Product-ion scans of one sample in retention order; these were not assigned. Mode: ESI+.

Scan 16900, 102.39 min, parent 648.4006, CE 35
633.003|12
630.725|21
629.262|16
592.264|50
591.117|12
565.382|12
553.620|13
535.208|26
480.405|35
476.482|12
368.298|19
339.348|11
324.902|20
307.231|15
294.329|14
278.879|21
265.278|11
263.093|94
251.066|100
218.934|20
207.051|76
191.084|39

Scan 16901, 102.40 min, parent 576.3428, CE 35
469.060|13
468.448|6
426.750|4
378.876|4
350.844|9
339.083|4
306.924|10
295.073|9
278.983|14
263.045|38
251.110|100
235.039|11
221.053|4
219.046|25
207.090|72
191.040|22
177.066|6
175.048|4
163.021|16

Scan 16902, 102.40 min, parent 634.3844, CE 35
617.642|28
577.443|30
575.582|17
547.597|24
341.394|16
307.965|25
307.103|15
279.095|19
264.115|74
263.118|77
252.037|66
251.009|100
236.221|21
234.983|51
222.092|52
221.026|50
220.228|29
218.965|69
208.067|42
206.984|72
191.940|24
191.036|66

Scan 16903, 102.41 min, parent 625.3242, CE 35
609.633|10
608.571|16
583.197|9
578.313|12
577.659|6
559.213|7
548.835|6
469.439|10
430.499|8
425.405|6
408.302|9
393.306|8
392.065|19
391.019|27
379.197|7
375.239|11
374.301|100
373.422|93
372.264|9
364.176|10
363.267|28
209.077|7

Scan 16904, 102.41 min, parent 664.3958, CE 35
646.638|40
645.922|62
644.326|8
608.448|36
607.291|100
605.304|13
603.506|14
601.653|17
589.542|13
575.839|9
395.278|10
381.131|9
367.116|10
350.903|11
323.002|24
264.868|11
262.940|21
251.060|50
246.852|9
235.111|9
219.130|19
191.160|36

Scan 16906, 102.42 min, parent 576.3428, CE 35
468.989|21
468.292|3
350.961|8
338.780|4
306.953|9
294.920|17
279.034|12
263.072|46
250.998|100
234.991|9
221.102|7
218.949|28
207.104|80
191.079|27
177.116|6
175.005|4
163.064|13

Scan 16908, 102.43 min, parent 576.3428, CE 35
470.893|19
469.886|37
468.827|15
351.699|13
295.069|12
280.023|13
278.910|21
265.074|27
263.999|35
262.995|43
253.017|64
252.059|73
251.114|100
234.994|13
221.067|18
219.978|20
218.922|29
209.088|35
208.076|47
207.060|83
190.920|36
163.023|14

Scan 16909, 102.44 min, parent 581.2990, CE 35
563.596|14
562.344|24
549.373|38
493.187|19
319.312|39
296.951|14
278.944|48
275.285|57
267.102|21
264.104|23
255.177|31
254.220|23
253.044|72
252.175|28
237.095|18
221.076|22
211.085|21
210.153|22
208.923|100
208.060|20
192.892|21
191.143|21

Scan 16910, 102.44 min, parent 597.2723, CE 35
582.168|10
579.563|16
578.544|100
568.619|10
551.282|13
547.151|17
537.448|19
536.216|9
535.594|12
533.479|22
522.983|8
519.106|8
511.442|12
509.218|10
506.365|9
480.831|10
463.566|10
352.311|9
346.355|15
338.383|8
295.154|17
175.087|12

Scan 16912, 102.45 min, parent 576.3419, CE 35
468.896|21
467.997|4
426.964|4
394.953|3
350.802|10
338.720|5
307.030|9
295.171|12
278.913|12
263.049|46
251.087|100
234.889|6
221.124|5
219.033|22
207.034|65
190.983|24
176.956|5
175.069|5
163.039|13

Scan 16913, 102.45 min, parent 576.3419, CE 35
468.885|25
426.750|3
379.059|4
350.940|10
338.799|7
306.856|8
294.902|15
278.902|16
264.000|5
263.033|33
252.096|9
251.012|100
235.073|7
221.077|4
219.012|27
208.034|6
207.008|66
191.002|24
176.909|5
175.110|5
163.062|12

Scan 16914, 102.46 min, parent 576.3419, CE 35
470.073|33
469.140|23
351.903|15
350.893|14
295.951|16
294.856|14
278.976|22
265.080|13
264.072|35
262.994|40
253.012|36
251.996|87
251.000|100
221.088|13
220.091|22
218.966|31
209.034|22
208.046|66
206.969|83
192.048|15
191.008|34
162.930|14

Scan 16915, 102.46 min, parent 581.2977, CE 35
563.509|20
562.774|68
523.257|27
472.176|24
398.652|17
319.260|100
267.151|47
265.183|35
264.052|16
257.073|16
255.153|23
254.079|42
253.033|30
241.102|13
223.110|25
221.008|28
211.061|26
210.033|38
208.984|95
206.966|22
190.837|21
165.035|45

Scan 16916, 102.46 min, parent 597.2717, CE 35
579.506|48
578.719|100
565.281|29
564.519|30
550.314|27
546.992|52
539.397|63
536.826|30
533.590|69
529.392|32
525.288|30
523.467|36
519.186|36
515.495|32
509.621|28
477.380|38
465.488|29
463.555|34
460.519|32
383.393|42
349.704|28
221.091|33

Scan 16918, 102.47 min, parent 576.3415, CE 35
468.933|23
468.167|5
426.960|4
394.670|4
350.983|8
338.994|4
307.004|9
294.913|14
278.926|15
264.021|4
263.014|38
252.142|11
251.032|100
235.035|8
221.089|5
220.063|3
218.984|27
208.049|7
207.003|73
191.013|20
177.020|4
163.059|10

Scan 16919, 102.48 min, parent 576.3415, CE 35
470.895|13
469.904|29
468.885|16
296.026|12
295.087|15
278.872|20
264.981|25
264.047|37
262.976|36
253.002|51
252.050|78
250.983|100
234.972|13
220.980|16
219.990|19
218.965|23
209.022|34
208.014|46
206.998|84
192.061|12
190.967|36
163.070|14

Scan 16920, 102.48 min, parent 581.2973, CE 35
562.806|18
505.302|16
472.899|23
470.893|39
354.979|21
352.373|23
319.258|50
278.886|18
266.281|19
255.146|34
253.119|100
252.278|25
223.198|34
222.016|19
221.025|50
220.200|16
211.064|43
210.006|65
209.119|46
193.099|22
192.030|30
165.146|16

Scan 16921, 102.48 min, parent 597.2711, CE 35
579.315|100
578.183|69
564.992|32
537.525|13
533.099|20
523.167|19
522.424|10
506.469|16
467.362|14
461.387|20
455.471|11
445.189|9
444.244|17
412.908|24
401.048|10
400.244|11
361.716|10
358.184|13
353.977|13
336.082|14
279.013|10
270.044|9

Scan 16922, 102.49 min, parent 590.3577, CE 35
573.012|9
571.720|8
546.053|5
532.633|5
515.664|4
350.838|9
323.367|4
306.988|4
294.973|8
265.223|3
263.115|32
251.030|100
238.857|4
235.075|15
221.157|34
218.855|25
206.906|92
191.043|29
176.913|5
175.084|5

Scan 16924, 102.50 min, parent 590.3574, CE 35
573.311|3
531.772|3
505.031|7
468.912|5
339.006|7
307.030|15
290.987|4
278.937|12
263.020|42
251.090|99
233.022|3
221.151|18
218.905|19
206.974|100
193.044|3
190.965|20
177.137|3
175.043|3

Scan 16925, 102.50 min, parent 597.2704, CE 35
579.306|100
377.509|96
247.322|66

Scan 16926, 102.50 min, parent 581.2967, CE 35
319.266|100

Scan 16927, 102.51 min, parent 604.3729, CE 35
586.372|4
585.646|4
468.552|5
441.467|5
394.036|3
350.814|3
339.169|4
320.255|3
306.844|10
294.919|8
278.756|9
265.089|7
263.025|40
251.124|100
235.028|8
221.013|11
218.894|46
207.057|71
202.998|4
190.977|31
177.100|10
175.126|4

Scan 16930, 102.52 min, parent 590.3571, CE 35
530.242|4
473.533|3
469.071|5
378.841|4
369.229|5
306.885|8
297.111|3
295.144|4
278.974|14
264.955|7
263.077|43
250.990|100
235.048|6
221.048|15
219.022|37
207.065|96
191.118|27
177.059|7
175.088|16

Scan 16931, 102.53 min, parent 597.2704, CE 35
536.021|60
522.666|100

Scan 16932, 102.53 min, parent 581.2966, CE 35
319.243|100

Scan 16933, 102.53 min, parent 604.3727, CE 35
532.217|3
468.567|7
350.928|15
329.322|7
324.809|5
307.250|4
294.801|17
263.088|30
251.002|100
249.201|4
235.145|3
220.850|11
218.990|34
207.024|55
191.056|18
189.244|4

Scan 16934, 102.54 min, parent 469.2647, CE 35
454.233|69
452.544|55
412.097|72
386.307|100
219.894|46

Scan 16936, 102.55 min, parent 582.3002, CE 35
319.169|100

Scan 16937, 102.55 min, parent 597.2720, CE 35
579.691|100
509.215|64
410.494|42
333.286|39

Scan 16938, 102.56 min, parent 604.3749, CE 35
587.599|5
458.170|5
398.264|3
350.687|4
309.055|4
294.766|17
279.195|13
263.133|59
250.980|100
235.191|4
221.130|7
219.029|30
207.156|81
191.092|8
177.216|4

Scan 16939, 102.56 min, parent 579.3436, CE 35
470.819|35
469.667|15
297.041|15
296.047|13
278.891|15
266.126|17
265.146|41
264.040|23
263.051|20
254.068|36
253.050|100
252.034|54
251.023|57
220.985|28
219.991|18
218.926|20
210.088|20
209.072|61
208.157|47
207.075|52
193.086|16
190.964|30

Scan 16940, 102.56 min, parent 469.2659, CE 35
454.907|57
451.302|100
433.425|67
344.197|56
247.136|42
171.020|89

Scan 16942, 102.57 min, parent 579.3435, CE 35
470.900|29
470.087|17
296.982|17
294.862|11
278.929|21
265.128|39
263.984|16
262.995|23
254.011|14
253.036|100
252.016|53
250.995|70
220.995|32
220.038|16
218.928|21
209.000|63
208.076|37
207.044|54
193.033|12
192.015|11
190.980|25
165.022|12

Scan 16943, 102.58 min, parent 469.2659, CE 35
451.514|51
425.268|99
422.147|51
413.385|67
325.327|40
251.237|100
229.128|40
141.992|33

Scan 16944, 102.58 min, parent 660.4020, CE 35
642.567|100
641.945|22
641.333|80
625.622|29
624.266|18
616.267|72
615.376|54
612.971|19
601.399|59
587.465|18
579.504|19
572.675|42
571.571|20
560.510|20
520.359|19
502.168|16
476.571|27
468.980|82
464.116|21
300.955|18
279.168|54
251.218|49

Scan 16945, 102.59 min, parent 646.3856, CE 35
628.579|66
627.555|19
613.940|16
588.628|9
586.475|11
570.347|100
558.180|9
547.059|10
517.595|20
459.259|20
299.285|11
259.011|7

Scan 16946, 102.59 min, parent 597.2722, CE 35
581.581|93
243.374|100
189.249|94

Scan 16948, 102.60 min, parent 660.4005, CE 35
642.460|100
641.632|86
623.820|10
616.395|32
615.597|49
600.442|31
597.755|14
571.860|18
525.643|31
505.369|17
468.854|61
463.483|11
459.419|18
437.505|7
429.232|11
413.172|9
397.264|9
394.897|13
375.057|11
234.887|9
224.105|11
207.043|22

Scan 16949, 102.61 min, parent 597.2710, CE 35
581.566|54
580.784|65
579.147|100
493.768|50
463.519|61
451.433|58
282.876|46
189.032|83

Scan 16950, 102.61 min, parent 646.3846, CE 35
629.582|7
628.697|23
627.371|34
600.864|9
587.414|9
572.397|22
570.201|100
567.760|7
548.992|10
544.313|8
527.343|13
518.654|16
514.610|18
471.653|7
464.466|13
447.311|10
378.380|10
376.010|6
359.716|15

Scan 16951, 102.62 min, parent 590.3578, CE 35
469.164|7
308.154|7
296.046|13
295.091|7
279.708|8
278.852|9
264.034|50
263.001|66
252.069|89
251.007|100
235.838|7
235.050|23
222.115|11
220.081|36
218.931|45
208.092|72
206.979|100
203.025|7
191.978|16
190.938|42
176.854|16
174.980|10

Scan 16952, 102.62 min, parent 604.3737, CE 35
587.457|9
545.442|9
470.004|10
469.113|16
296.024|7
294.980|16
279.935|7
278.887|13
264.140|38
263.004|46
252.123|44
251.039|100
234.996|18
221.979|6
221.109|14
220.066|28
218.971|28
208.150|59
207.064|81
191.927|18
190.938|58
177.057|6

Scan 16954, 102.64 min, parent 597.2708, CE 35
581.812|85
580.610|54
371.043|100
305.275|59

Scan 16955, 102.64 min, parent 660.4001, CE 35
643.226|11
642.288|30
641.527|100
628.314|9
616.509|40
615.846|18
611.478|13
603.035|16
601.538|12
600.336|41
597.525|21
596.274|17
571.671|22
570.757|11
560.524|8
533.061|9
468.985|20
465.414|9
389.209|8
321.194|16
294.905|9
262.055|8

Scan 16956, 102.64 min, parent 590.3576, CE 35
573.369|11
531.329|6
468.479|7
307.960|12
294.967|10
279.734|8
278.852|15
264.136|55
263.081|60
252.129|88
250.982|100
235.166|8
222.160|16
221.118|22
220.029|39
218.898|33
208.036|72
207.050|96
203.016|6
192.067|21
191.098|49
177.109|6

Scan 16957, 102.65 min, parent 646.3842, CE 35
628.477|32
627.581|17
614.170|19
588.587|8
587.382|6
586.765|8
584.746|7
583.160|9
572.271|12
571.346|10
570.271|100
557.687|12
531.752|8
529.473|6
488.474|12
460.952|7
399.030|14
380.271|13
377.211|6
338.778|8
240.045|8
207.835|6

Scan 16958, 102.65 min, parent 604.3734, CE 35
577.584|11
573.258|19
547.424|29
546.569|25
545.368|35
533.771|13
473.559|12
350.978|13
280.152|14
264.286|17
263.176|39
252.098|100
251.005|94
221.128|15
220.029|13
218.941|18
208.094|66
207.124|99
202.922|16
192.030|17
190.981|29
175.134|16

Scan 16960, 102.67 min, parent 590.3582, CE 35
573.265|8
531.164|6
350.922|9
308.119|7
296.054|15
278.984|14
264.080|42
262.920|44
252.106|79
250.937|95
235.112|15
222.037|19
221.084|19
220.046|21
218.996|33
207.940|62
206.950|100
192.128|20
191.156|44
177.966|7
177.059|10
174.976|6

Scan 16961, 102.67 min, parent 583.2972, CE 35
583.361|6
582.339|100

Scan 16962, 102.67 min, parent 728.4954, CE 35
693.236|7
692.537|3
675.445|35
531.459|100
513.419|5

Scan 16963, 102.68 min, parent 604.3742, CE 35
591.232|19
587.578|90
574.157|18
547.405|89
546.365|39
545.434|67
533.389|28
517.325|20
304.902|20
296.158|23
294.955|25
264.063|52
263.127|48
252.079|75
251.094|100
221.992|19
220.035|43
219.009|32
208.117|49
207.032|80
192.045|24
191.040|34

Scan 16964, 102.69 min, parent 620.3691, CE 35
602.462|9
601.599|35
589.264|12
584.936|10
561.687|14
511.677|16
502.182|10
438.966|13
370.327|15
338.899|14
322.691|19
309.036|11
306.953|27
278.925|18
263.024|42
251.162|100
237.226|9
234.865|50
220.900|9
218.995|49
206.991|47
190.955|28

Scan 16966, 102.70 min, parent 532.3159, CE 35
424.763|28
382.736|6
350.943|7
338.960|3
306.990|3
294.823|21
263.019|20
251.025|38
235.015|4
206.977|100
191.020|5
163.015|41

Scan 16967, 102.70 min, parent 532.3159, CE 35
425.977|25
424.982|26
424.347|6
383.957|4
383.183|4
351.705|7
295.851|12
294.798|19
264.027|12
263.012|16
252.130|18
250.935|32
234.987|4
208.021|52
206.938|100
191.027|7
164.033|11
162.966|31
159.001|3

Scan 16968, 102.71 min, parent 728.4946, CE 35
710.266|3
693.597|3
692.887|6
675.375|36
549.411|4
531.391|100
513.232|5

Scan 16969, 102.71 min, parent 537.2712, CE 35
519.310|48
501.299|28
479.358|33
477.294|25
476.446|49
429.817|33
429.040|31
428.326|45
409.344|25
384.372|45
331.082|31
299.046|53
281.311|81
275.059|93
267.202|28
266.231|23
265.018|70
252.197|28
237.247|26
222.110|22
209.064|100
208.060|30

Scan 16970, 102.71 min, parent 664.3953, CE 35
646.649|58
645.494|8
632.307|8
608.206|6
607.315|15
604.395|5
603.529|4
551.295|5
385.261|10
323.014|10
309.142|12
306.889|4
295.094|5
278.953|10
265.133|14
263.014|25
251.123|29
235.087|17
221.066|100
219.059|18
207.102|12
191.066|13

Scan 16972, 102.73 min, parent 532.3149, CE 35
424.925|27
424.215|8
351.110|4
294.981|19
294.346|4
262.955|24
251.017|38
234.991|4
219.013|3
207.009|100
191.063|6
163.020|41
158.974|3

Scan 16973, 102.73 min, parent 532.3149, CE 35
425.868|15
424.879|32
382.839|5
351.919|4
350.854|7
306.989|3
295.951|6
295.064|18
264.067|7
263.053|20
252.072|13
251.038|35
234.905|5
219.144|3
208.145|35
207.034|100
190.974|7
163.925|8
163.023|30
158.995|3

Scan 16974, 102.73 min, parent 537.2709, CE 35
519.556|26
505.317|35
478.451|25
455.451|24
427.881|30
426.767|100
405.077|31
365.328|29
321.105|22
305.304|24
298.785|30
297.829|42
281.284|34
265.075|79
252.139|27
251.231|31
210.955|45
210.095|74
209.082|68
208.078|43
190.822|22
180.013|36

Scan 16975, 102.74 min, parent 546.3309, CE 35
527.544|4
424.945|6
411.263|5
350.894|3
296.341|32
295.062|5
263.137|23
251.024|31
221.126|4
218.982|5
207.117|100
190.931|6
176.950|4
163.031|33
159.008|3

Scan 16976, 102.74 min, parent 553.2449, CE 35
535.319|18
534.422|15
509.597|11
507.293|15
492.384|29
478.201|12
467.506|14
465.464|15
461.459|6
439.248|12
419.472|8
406.243|11
377.359|13
308.992|6
305.114|9
300.680|6
291.326|11
287.216|7
277.183|100
252.239|8
195.173|8
159.082|14

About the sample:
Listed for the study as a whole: Petroselinum crispum, blank sample
Mass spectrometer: LTQ-FT (Thermo Fisher Scientific)
Sample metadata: tissue: shoot; cultivar: Paramount; treatment: greenhouse grown, 34S labeled; organism: Petroselinum crispum
Study: LC-MS analysis of parsley
